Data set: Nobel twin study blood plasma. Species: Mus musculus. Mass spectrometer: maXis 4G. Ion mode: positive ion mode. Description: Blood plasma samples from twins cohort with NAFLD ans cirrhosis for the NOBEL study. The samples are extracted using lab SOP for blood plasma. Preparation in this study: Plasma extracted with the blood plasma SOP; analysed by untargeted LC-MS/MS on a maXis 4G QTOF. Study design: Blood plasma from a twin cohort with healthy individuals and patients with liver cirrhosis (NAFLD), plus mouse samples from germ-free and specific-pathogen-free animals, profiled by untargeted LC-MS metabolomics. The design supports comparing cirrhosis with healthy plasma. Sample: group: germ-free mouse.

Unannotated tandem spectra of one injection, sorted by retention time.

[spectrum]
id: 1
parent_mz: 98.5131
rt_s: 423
# Mass | Height
78.0007 | 17
78.0189 | 6
86.0079 | 8
87.0055 | 100
96.0107 | 75
97.0105 | 6

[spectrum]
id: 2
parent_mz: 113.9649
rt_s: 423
# Mass | Height
81.9981 | 7
82.9976 | 8
90.9488 | 27
91.0019 | 92
92.0001 | 54
95.0154 | 8
100.0049 | 21
100.9451 | 20
103.0150 | 5
104.0320 | 6
111.9664 | 6
111.9935 | 8
113.9651 | 100

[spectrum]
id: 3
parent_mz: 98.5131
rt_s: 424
# Mass | Height
77.9979 | 12
82.0687 | 8
82.9950 | 4
87.0051 | 94
88.0054 | 22
96.0101 | 100
96.0948 | 6
97.0099 | 12

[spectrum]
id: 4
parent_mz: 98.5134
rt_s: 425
# Mass | Height
78.0011 | 23
82.0655 | 5
82.9984 | 5
86.0075 | 6
87.0047 | 77
92.9502 | 6
95.0170 | 4
96.0110 | 100

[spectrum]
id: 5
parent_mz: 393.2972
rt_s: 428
# Mass | Height
133.9740 | 6
211.9653 | 6
226.0425 | 6
242.9910 | 6
245.8819 | 5
259.0243 | 6
269.1944 | 6
296.8987 | 6
320.0860 | 5
337.0972 | 5
347.1364 | 7
379.3152 | 6
382.9220 | 5
393.3003 | 100

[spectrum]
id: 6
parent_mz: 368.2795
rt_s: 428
# Mass | Height
79.0547 | 8
85.0291 | 14
111.0466 | 8
129.0528 | 13
144.1011 | 12
199.0729 | 9
217.8572 | 8
229.0226 | 10
247.9344 | 10
294.9720 | 9
309.1075 | 11
323.9921 | 10
327.1091 | 9
368.2819 | 100

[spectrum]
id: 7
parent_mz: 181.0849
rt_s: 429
# Mass | Height
97.9694 | 56
105.0341 | 24
113.9645 | 20
124.0552 | 25
131.9748 | 24
136.9313 | 19
139.9258 | 43
139.9658 | 27
141.9228 | 37
141.9580 | 100
157.9390 | 27
158.0902 | 22
159.9677 | 74
177.9768 | 21

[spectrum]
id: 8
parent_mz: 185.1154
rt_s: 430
# Mass | Height
84.9623 | 21
97.1037 | 16
98.9757 | 22
106.0290 | 21
114.9663 | 16
157.0666 | 15
159.9729 | 21
163.0017 | 24
163.1154 | 23
167.1077 | 19
181.0124 | 17
181.1252 | 22
182.0666 | 20
185.1177 | 100

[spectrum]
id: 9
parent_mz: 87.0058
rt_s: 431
# Mass | Height
80.0059 | 26
84.0173 | 100
87.0034 | 69

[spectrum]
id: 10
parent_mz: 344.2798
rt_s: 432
# Mass | Height
84.9596 | 8
85.0286 | 63
95.0183 | 11
149.0120 | 9
168.9892 | 11
177.0129 | 8
203.0254 | 9
209.1015 | 9
280.8174 | 9
285.2095 | 19
286.2009 | 10
304.9463 | 10
327.1945 | 10
344.2757 | 100

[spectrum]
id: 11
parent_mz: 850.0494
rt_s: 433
# Mass | Height
176.9947 | 12
245.9394 | 22
275.1737 | 10
292.3053 | 14
319.9361 | 13
440.8584 | 12
476.9183 | 12
520.8078 | 11
563.9720 | 13
602.7134 | 13
686.4283 | 11
807.9948 | 100
809.0232 | 13
829.9696 | 12

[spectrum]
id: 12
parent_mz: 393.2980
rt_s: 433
# Mass | Height
142.9988 | 9
157.0132 | 11
185.0246 | 11
187.1444 | 9
212.9994 | 10
257.0701 | 14
264.9903 | 11
267.2644 | 9
275.0474 | 9
301.0751 | 13
318.1007 | 11
330.8841 | 10
340.9495 | 10
393.2961 | 100

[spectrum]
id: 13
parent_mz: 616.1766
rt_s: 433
# Mass | Height
212.9187 | 6
227.9237 | 6
329.9555 | 5
478.0007 | 5
482.1242 | 7
483.1174 | 4
497.1420 | 16
498.1491 | 38
499.1539 | 7
500.1648 | 7
557.1631 | 36
558.1636 | 18
614.1782 | 8
616.1767 | 100

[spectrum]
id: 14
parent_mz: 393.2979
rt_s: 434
# Mass | Height
115.0391 | 8
131.0044 | 11
149.0236 | 6
192.0924 | 6
207.0596 | 6
267.1813 | 6
287.9943 | 6
303.9726 | 6
321.8578 | 8
325.9453 | 8
328.8622 | 6
336.8689 | 6
338.9593 | 8
393.2946 | 100

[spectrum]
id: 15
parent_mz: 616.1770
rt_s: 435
# Mass | Height
393.9669 | 2
468.0977 | 2
482.1264 | 2
483.1237 | 2
484.1319 | 2
497.1432 | 14
498.1512 | 36
499.1522 | 8
555.1601 | 2
557.1633 | 34
558.1655 | 16
559.1587 | 2
614.1854 | 8
616.1792 | 100

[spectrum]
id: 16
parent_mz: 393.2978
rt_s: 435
# Mass | Height
131.0049 | 12
149.0215 | 9
154.9800 | 9
156.8929 | 9
166.9825 | 9
167.1101 | 9
204.9266 | 10
215.0942 | 10
297.8710 | 12
321.9492 | 10
322.0081 | 9
362.9984 | 9
391.2037 | 14
393.2999 | 100

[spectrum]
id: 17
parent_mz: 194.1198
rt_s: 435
# Mass | Height
107.9594 | 23
108.9638 | 22
109.9596 | 35
135.0449 | 29
149.0116 | 21
151.9496 | 56
152.9560 | 17
153.9484 | 20
154.9673 | 21
164.9852 | 16
169.9592 | 33
171.0353 | 18
171.9560 | 22
194.1196 | 100

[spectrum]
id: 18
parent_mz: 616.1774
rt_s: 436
# Mass | Height
245.9401 | 2
468.1008 | 2
483.1253 | 7
484.1276 | 2
496.1638 | 2
497.1430 | 10
498.1492 | 35
499.1518 | 9
500.1592 | 2
557.1640 | 29
558.1656 | 16
559.1689 | 3
614.1802 | 6
616.1762 | 100

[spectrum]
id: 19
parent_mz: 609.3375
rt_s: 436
# Mass | Height
115.9586 | 6
120.0818 | 6
257.0700 | 7
299.0213 | 7
316.9832 | 6
468.1004 | 7
483.1413 | 6
496.1606 | 19
498.1468 | 8
518.4419 | 7
526.5024 | 7
555.1599 | 7
607.3047 | 8
609.3393 | 100

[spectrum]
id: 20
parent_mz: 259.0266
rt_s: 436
# Mass | Height
131.0019 | 100
149.0134 | 69
150.0213 | 19
164.9678 | 22
166.9792 | 35
169.0190 | 19
175.0445 | 21
184.9907 | 94
189.9928 | 17
202.9986 | 32
205.0431 | 17
220.9910 | 17
223.0511 | 71
229.9353 | 20

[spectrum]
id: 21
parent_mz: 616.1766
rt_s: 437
# Mass | Height
482.1198 | 2
483.1225 | 3
484.1270 | 2
496.1497 | 2
497.1419 | 11
498.1492 | 32
499.1555 | 13
500.1566 | 2
555.1743 | 2
557.1614 | 30
558.1643 | 14
559.1671 | 2
614.1701 | 4
616.1771 | 100

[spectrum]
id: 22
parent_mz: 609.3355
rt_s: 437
# Mass | Height
177.1377 | 8
215.0968 | 8
231.0558 | 8
466.8164 | 8
495.1479 | 10
495.9526 | 7
496.1499 | 16
514.8725 | 9
544.7746 | 7
549.9088 | 9
555.1635 | 17
556.1668 | 9
584.1456 | 8
609.3386 | 100

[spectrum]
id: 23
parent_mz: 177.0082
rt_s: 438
# Mass | Height
119.0525 | 10
130.0072 | 15
130.8986 | 12
131.0022 | 58
132.0163 | 15
135.9229 | 14
136.8838 | 14
149.0171 | 26
153.9410 | 13
154.9445 | 12
156.9798 | 15
167.0293 | 16
170.9858 | 29
177.0097 | 100

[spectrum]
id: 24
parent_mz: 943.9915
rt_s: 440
# Mass | Height
83.0259 | 16
191.0238 | 18
339.0066 | 15
439.9253 | 16
463.9968 | 18
498.1485 | 15
504.5852 | 14
576.0388 | 18
616.1822 | 19
663.9503 | 15
739.1943 | 14
797.2072 | 15
842.2247 | 14
944.0006 | 100

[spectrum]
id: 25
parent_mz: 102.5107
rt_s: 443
# Mass | Height
75.0107 | 4
79.0191 | 45
80.0162 | 4
81.9983 | 3
88.0248 | 100
97.0297 | 39
99.0276 | 4

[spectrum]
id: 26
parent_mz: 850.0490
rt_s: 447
# Mass | Height
119.0865 | 12
135.0818 | 4
415.2141 | 13
437.1939 | 100
438.1955 | 27
439.1993 | 4
807.9980 | 6

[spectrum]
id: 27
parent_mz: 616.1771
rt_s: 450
# Mass | Height
227.9273 | 22
267.9417 | 18
287.9478 | 14
497.1380 | 24
498.1475 | 46
499.1566 | 33
513.1454 | 17
556.1613 | 15
557.1679 | 34
558.1672 | 41
572.1662 | 16
573.1561 | 15
614.1647 | 63
616.1782 | 100

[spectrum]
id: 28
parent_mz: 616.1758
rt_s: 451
# Mass | Height
227.9246 | 23
287.9520 | 24
455.9860 | 20
497.1400 | 30
498.1501 | 58
499.1458 | 34
500.1568 | 19
527.1524 | 18
557.1631 | 40
558.1649 | 33
572.1519 | 17
573.1466 | 19
614.1660 | 92
616.1755 | 100

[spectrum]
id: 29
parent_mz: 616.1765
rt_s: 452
# Mass | Height
229.9190 | 17
265.9450 | 21
329.9596 | 14
485.1391 | 23
497.1510 | 16
498.1483 | 47
499.1560 | 21
513.1397 | 15
528.1581 | 16
557.1699 | 30
572.1619 | 20
586.1743 | 17
614.1645 | 52
616.1739 | 100

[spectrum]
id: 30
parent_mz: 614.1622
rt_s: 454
# Mass | Height
469.1092 | 15
483.1204 | 18
485.1363 | 14
498.1523 | 92
499.1555 | 33
525.1499 | 21
526.1513 | 18
527.1496 | 30
528.1568 | 15
557.1625 | 45
558.1605 | 29
572.1472 | 41
573.1410 | 15
614.1633 | 100
